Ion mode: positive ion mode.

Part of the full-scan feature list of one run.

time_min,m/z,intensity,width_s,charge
3.57,279.138,3.2e1,4,-
3.58,114.971,1.3e1,9,-
3.58,171.995,1.1e1,13,-
3.59,159.971,1.1e1,4,-
3.60,634.566,1.3e1,3,-
3.61,579.136,3.1e1,3,-
3.61,112.019,1.0e1,5,-
3.62,436.170,4.9e1,3,-
3.62,694.099,1.2e1,3,-
3.63,112.957,1.1e1,8,-
3.64,130.161,1.5e1,3,-
3.64,143.962,1.1e1,6,-
3.66,727.211,2.7e1,2,-
3.66,169.980,1.5e1,3,-
3.67,349.261,1.1e1,4,-
3.70,191.147,1.0e1,3,-
3.70,112.959,1.7e1,6,-
3.72,243.051,2.5e1,3,-
3.73,743.201,1.5e1,7,-
3.74,139.990,1.0e1,6,-
3.74,158.005,9.6e0,5,-
3.76,111.979,1.4e1,5,-
3.76,100.508,1.1e1,10,-
3.78,452.167,2.1e1,3,-
3.78,112.016,1.5e1,12,-
3.78,110.019,1.0e1,7,-
3.81,680.072,4.1e1,5,1
3.81,1214.214,2.6e1,3,-
3.81,406.165,3.8e1,6,-
3.81,579.139,3.3e1,6,-
3.81,634.073,2.7e1,4,-
3.81,608.096,2.5e1,4,-
3.81,580.587,1.5e1,4,-
3.83,159.967,1.0e1,4,-
3.84,114.972,1.2e1,5,-
3.85,727.206,3.2e1,4,-
3.85,339.553,1.0e1,6,-
3.86,635.069,4.8e1,3,-
3.86,1215.240,2.2e1,4,-
3.86,112.021,1.1e1,4,-
3.86,1217.189,1.0e1,2,-
3.86,318.038,1.4e1,6,-
3.86,732.018,1.0e1,4,-
3.88,1145.302,3.4e1,2,-
3.88,141.962,3.0e1,3,-
3.88,1199.237,3.0e1,2,-
3.88,601.107,1.9e1,3,-
3.88,310.042,1.4e1,4,-
3.88,156.970,9.9e0,5,-
3.89,592.118,4.5e1,3,-
3.89,591.605,2.1e1,3,-
3.91,112.016,1.6e1,9,-
3.92,615.139,1.9e1,3,-
3.92,169.052,1.0e1,3,-
3.92,667.096,2.3e1,5,-
3.92,156.964,1.2e1,3,-
3.92,115.962,1.0e1,5,-
3.93,610.156,5.2e1,3,-
3.93,411.202,4.6e1,3,-
3.93,643.148,4.3e1,2,1
3.93,757.196,1.3e1,3,-
3.93,649.135,9.8e0,4,-
3.94,403.136,1.0e1,5,-
3.97,154.991,1.2e1,6,-
3.98,175.148,3.7e1,3,-
3.98,186.961,3.5e1,17,-
3.99,291.178,2.1e1,3,-
4.01,114.972,1.1e1,8,-
4.02,159.969,1.2e1,5,-
4.03,141.959,3.9e1,8,-
4.03,442.124,2.2e1,3,-
4.03,110.015,9.8e0,6,-
4.03,191.150,1.4e1,3,-
4.03,661.302,1.2e1,3,-
4.03,158.002,1.2e1,8,-
4.04,652.813,4.1e1,3,-
4.05,432.278,2.0e1,3,-
4.05,169.977,1.1e1,4,-
4.06,619.086,3.4e1,4,-
4.06,437.228,2.3e1,3,-
4.06,592.120,2.0e1,3,-
4.06,433.115,1.6e1,4,-
4.07,310.039,2.0e1,2,-
4.07,330.551,2.0e1,3,-
4.08,451.130,1.6e1,3,-
4.08,110.021,1.0e1,5,-
4.08,111.985,1.7e1,9,-
4.08,112.019,1.6e1,11,-
4.08,171.996,1.4e1,6,-
4.08,143.963,1.1e1,5,-
4.09,141.961,4.0e1,27,-
4.11,612.157,1.3e1,3,-
4.12,151.039,4.8e1,3,-
4.13,375.123,1.6e1,5,-
4.13,145.933,1.3e1,5,-
4.14,159.104,1.7e1,5,-
4.14,158.002,1.0e1,5,-
4.14,691.642,1.4e1,3,-
4.15,331.550,2.1e1,3,-
4.15,331.053,1.5e1,3,-
4.15,141.055,1.4e1,4,-
4.15,529.132,1.3e1,3,-
4.16,618.562,2.7e1,3,-
4.16,445.118,2.6e1,2,-
4.16,659.093,2.6e1,3,-
4.16,310.038,2.3e1,4,-
4.16,1746.375,2.0e1,2,-
4.16,115.964,1.7e1,4,-
4.17,1185.231,2.7e1,3,-
4.17,898.221,1.1e1,4,-
4.18,900.141,1.5e1,3,-
4.19,155.071,9.2e0,3,-
4.20,154.989,1.0e1,6,-
4.21,115.969,1.4e1,3,-
4.22,634.221,1.9e1,3,-
4.24,757.222,2.3e1,6,-
4.24,117.938,1.3e1,5,-
4.26,168.065,2.0e1,3,-
4.27,449.115,1.4e1,5,-
4.29,339.069,1.4e1,4,-
4.30,435.221,1.8e1,4,-
4.31,169.981,1.4e1,3,-
4.32,577.145,2.5e1,4,-
4.32,111.983,2.0e1,12,-
4.33,112.016,1.5e1,10,-
4.34,145.935,1.8e1,4,-
4.36,186.962,3.4e1,3,-
4.38,105.035,3.7e1,3,-
4.38,472.035,2.9e1,4,-
4.39,779.180,4.7e1,3,-
4.39,518.227,1.5e1,4,-
4.39,100.508,1.1e1,4,-
4.40,811.123,4.1e1,2,-
4.40,756.196,2.8e1,3,-
4.41,755.204,1.3e1,4,-
4.41,819.194,4.2e1,3,1
4.41,285.170,2.4e1,3,-
4.41,665.084,1.7e1,3,-
4.41,724.103,9.4e0,4,-
4.42,648.155,4.6e1,2,-
4.42,1464.290,2.4e1,2,-
4.42,1271.342,2.3e1,3,-
4.42,664.086,2.1e1,4,-
4.42,651.612,1.6e1,2,-
4.42,171.991,1.3e1,7,-
4.43,1302.258,3.9e1,3,-
4.44,219.102,3.8e1,3,-
4.44,111.986,1.5e1,3,-
4.45,186.957,3.6e1,6,-
4.46,468.232,2.9e1,3,-
4.46,804.099,2.2e1,3,3
4.46,565.166,1.9e1,4,-
4.47,577.147,2.3e1,2,-
4.47,171.996,1.2e1,7,-
4.48,100.506,1.0e1,6,-
4.49,112.957,1.1e1,5,-
4.49,737.413,1.0e1,2,3
4.50,771.224,4.4e1,4,-
4.50,536.231,1.8e1,4,-
4.50,736.741,1.7e1,4,1
4.52,801.224,4.2e1,5,-
4.52,653.134,4.3e1,4,-
4.52,154.994,1.5e1,5,-
4.52,696.227,1.0e1,3,-
4.53,653.147,3.6e1,5,-
4.53,715.139,3.3e1,2,-
4.54,626.177,2.7e1,2,-
4.54,577.157,1.8e1,5,-
4.54,111.986,1.6e1,10,-
4.55,115.967,1.5e1,6,-
4.56,279.172,3.2e1,3,-
4.56,569.312,2.5e1,3,-
4.56,455.108,1.5e1,3,-
4.57,141.961,3.6e1,5,-
4.60,100.508,1.4e1,13,-
4.60,171.992,1.3e1,4,-
4.62,141.960,3.8e1,9,-
4.62,581.146,1.5e1,3,-
4.62,611.160,1.1e1,3,-
4.63,285.172,3.3e1,3,-
4.63,169.975,1.7e1,8,-
4.64,669.170,3.6e1,3,-
4.64,593.151,2.5e1,5,-
4.64,500.259,1.4e1,3,-
4.65,505.204,3.6e1,3,-
4.67,596.165,2.4e1,9,-
4.67,137.064,1.9e1,4,-
4.68,165.056,3.6e1,4,-
4.68,577.161,3.4e1,3,-
4.68,305.982,1.9e1,2,-
4.68,540.250,1.8e1,4,-
4.68,332.022,1.7e1,3,-
4.70,625.177,2.0e1,6,-
4.71,578.173,1.1e1,7,-
4.71,114.975,1.0e1,4,-
4.72,112.966,1.4e1,5,-
4.73,128.954,5.0e1,9,-
4.73,117.964,1.0e1,5,-
4.74,533.212,1.1e1,5,-
4.75,655.191,2.9e1,3,-
4.75,115.964,1.6e1,4,-
4.76,577.151,3.3e1,5,-
4.76,344.255,2.1e1,2,-
4.78,186.957,3.8e1,6,-
4.79,112.960,1.4e1,8,-
4.79,111.986,1.5e1,10,-
4.79,578.154,1.1e1,4,-
4.80,285.169,4.2e1,3,-
4.80,677.209,1.9e1,5,-
4.81,141.963,3.6e1,7,-
4.82,171.994,1.8e1,7,-
4.82,500.268,1.6e1,5,-
4.83,145.934,1.2e1,12,-
4.84,375.010,5.1e1,3,-
4.84,303.048,2.0e1,2,-
4.84,148.048,1.5e1,3,-
4.85,764.196,2.7e1,4,1
4.85,428.075,2.5e1,4,-
4.85,1655.341,2.1e1,2,-
4.85,209.151,2.0e1,3,-
4.85,839.158,1.9e1,3,-
4.86,797.144,2.0e1,3,-
4.86,828.142,1.8e1,5,-
4.86,398.054,1.4e1,4,-
4.86,1535.290,1.4e1,4,-
4.87,1596.352,2.8e1,4,-
4.87,813.179,2.2e1,3,1
4.87,810.156,1.9e1,4,-
4.87,824.624,1.5e1,3,-
4.87,433.114,1.2e1,3,-
4.88,1594.340,4.9e1,4,-
4.88,1542.418,2.1e1,3,-
4.88,870.140,1.2e1,4,-
4.89,770.220,3.9e1,4,-
4.89,649.081,2.8e1,4,-
4.89,624.279,1.9e1,5,-
4.89,139.988,1.1e1,6,-
4.90,385.129,4.6e1,4,-
4.90,413.061,2.5e1,4,2
4.92,596.177,1.8e1,5,-
4.92,114.973,1.1e1,6,-
4.92,139.022,1.1e1,3,-
4.92,159.962,1.0e1,5,-
4.93,186.958,4.1e1,9,-
4.93,301.068,2.0e1,3,-
4.93,143.961,1.0e1,5,-
4.94,577.160,5.0e1,7,-
4.95,115.964,1.7e1,18,-
4.95,117.964,1.1e1,3,-
4.96,595.173,4.6e1,11,-
4.96,579.168,1.9e1,3,-
4.96,401.152,1.7e1,3,-
4.97,154.996,1.4e1,5,-
4.98,355.117,2.2e1,3,-
5.00,347.071,2.9e1,3,-
5.00,112.017,2.3e1,11,-
5.00,625.169,1.3e1,4,-
5.00,773.229,1.3e1,2,-
5.01,285.172,5.0e1,3,-
5.01,672.191,2.1e1,6,-
5.01,111.985,2.5e1,7,-
5.03,569.319,3.8e1,4,-
5.03,209.156,2.3e1,3,-
5.03,638.166,1.7e1,3,-
5.03,169.983,1.4e1,7,-
5.05,594.280,2.5e1,6,-
5.05,159.967,1.4e1,4,-
5.07,596.291,1.6e1,3,-
5.07,117.934,1.4e1,3,-
5.07,156.965,1.4e1,4,-
5.08,773.201,1.1e1,3,-
5.09,347.074,3.7e1,2,-
5.10,171.994,1.2e1,5,-
5.11,112.959,1.7e1,5,-
5.12,114.969,1.4e1,10,-
5.12,145.925,9.3e0,4,-
5.13,552.262,2.7e1,6,-
5.13,110.016,1.5e1,3,-
5.14,169.978,2.1e1,17,-
5.14,519.248,1.4e1,4,-
5.14,147.046,1.1e1,3,-
5.15,793.204,1.3e1,4,-
5.16,519.235,2.6e1,4,-
5.17,773.238,3.6e1,3,-
5.17,655.209,1.2e1,4,-
5.17,241.892,1.1e1,3,-
5.18,639.192,4.6e1,3,-
5.18,111.987,1.7e1,3,-
5.18,111.983,2.3e1,10,-
5.18,594.282,1.9e1,3,-
5.19,186.956,3.2e1,6,-
5.19,115.965,2.1e1,14,-
5.19,799.179,1.5e1,3,-
5.20,145.931,2.0e1,6,-
5.23,357.138,3.5e1,4,-
5.23,263.973,3.2e1,4,-
5.23,801.224,2.2e1,6,-
5.23,802.270,1.2e1,4,-
5.23,778.275,1.0e1,3,-
5.24,105.034,3.3e1,3,-
5.24,550.247,1.5e1,3,-
5.26,112.016,2.8e1,16,-
5.26,159.968,1.5e1,4,-
5.26,156.971,1.5e1,5,-
5.26,100.509,1.4e1,11,-
5.26,182.987,1.3e1,5,-
5.28,186.959,4.3e1,8,-
5.28,892.178,1.0e1,4,-
5.29,829.192,4.4e1,2,-
5.29,771.237,3.7e1,5,-
5.29,509.130,1.6e1,4,-
5.29,145.932,1.3e1,3,-
5.30,633.085,3.1e1,3,-
5.30,139.029,1.0e1,6,-
5.31,771.213,3.1e1,4,-
5.31,758.214,1.1e1,4,-
5.33,741.200,1.6e1,3,-
5.33,215.183,1.3e1,4,-
5.34,111.985,2.0e1,15,-
5.36,149.133,2.1e1,2,-
5.36,115.969,1.3e1,4,-
5.37,520.225,1.1e1,4,-
5.38,171.994,1.4e1,5,-
5.38,112.960,1.1e1,5,-
5.39,145.928,1.5e1,5,-
5.39,143.958,1.0e1,4,-
5.40,185.117,2.1e1,4,-
5.40,139.991,1.1e1,8,-
5.42,186.959,4.3e1,4,-
5.44,115.964,1.7e1,8,-
5.44,158.004,1.1e1,6,-
5.46,112.963,1.4e1,4,-
5.46,771.228,1.4e1,3,-
5.46,660.203,1.2e1,3,-
5.47,720.213,1.8e1,3,-
5.47,114.968,1.3e1,11,-
5.47,112.957,1.2e1,9,-
5.49,441.208,1.0e1,4,-
5.50,175.147,1.4e1,3,-
5.50,883.272,1.3e1,4,-
5.50,145.933,1.0e1,4,-
5.52,515.115,2.5e1,2,-
5.52,963.271,1.8e1,2,-
5.52,769.200,1.2e1,3,-
5.53,746.209,3.7e1,5,1
5.53,711.196,3.0e1,3,-
5.53,671.195,2.8e1,2,-
5.53,114.964,9.8e0,6,-
5.54,331.081,4.5e1,3,-
5.56,111.986,2.1e1,5,-
5.57,169.982,1.8e1,7,-
5.57,285.178,1.8e1,3,-
5.58,595.300,1.2e1,3,-
5.61,139.989,1.4e1,4,-
5.61,117.962,1.1e1,5,-
5.61,159.966,1.7e1,3,-
5.65,111.985,2.2e1,6,-
5.67,117.957,1.0e1,4,-
5.67,771.244,2.5e1,4,-
5.68,419.144,1.4e1,2,-
5.69,110.020,1.5e1,8,-
5.70,740.190,3.5e1,4,-
5.70,147.968,1.0e1,6,-
5.71,186.958,4.8e1,27,-
5.71,659.168,2.7e1,2,-
5.71,110.017,2.0e1,15,-
5.71,236.941,1.0e1,18,-
5.71,331.083,1.0e1,4,-
5.72,493.123,1.1e1,4,-
5.72,519.235,1.0e1,2,-
5.73,772.228,2.5e1,4,-
5.74,229.143,1.9e1,4,-
5.74,169.982,1.5e1,7,-
5.74,171.997,1.5e1,8,-
5.76,111.983,2.5e1,7,-
5.76,159.967,1.3e1,10,-
5.77,213.151,4.3e1,3,-
5.78,331.085,4.6e1,4,-
5.78,156.966,1.0e1,6,-
5.78,111.522,1.0e1,4,-
5.79,186.956,3.8e1,9,-
5.82,331.213,1.0e1,4,-
5.82,1209.546,1.0e1,4,-
5.84,141.961,4.6e1,53,-
5.84,171.993,1.2e1,4,-
5.85,165.026,1.3e1,5,-
5.86,227.025,3.4e1,3,-
5.89,791.269,1.1e1,4,-
5.89,477.230,2.2e1,2,-
5.89,121.027,1.6e1,5,-
5.89,114.968,1.1e1,4,-
5.94,111.984,2.4e1,6,-
6.00,186.960,4.5e1,17,-
6.00,193.125,2.6e1,3,-
6.00,212.140,1.7e1,2,-
6.01,171.995,1.5e1,7,-
6.01,112.962,1.2e1,12,-
6.02,169.977,1.4e1,5,-
6.05,631.161,2.5e1,4,-
6.05,145.929,1.1e1,3,-
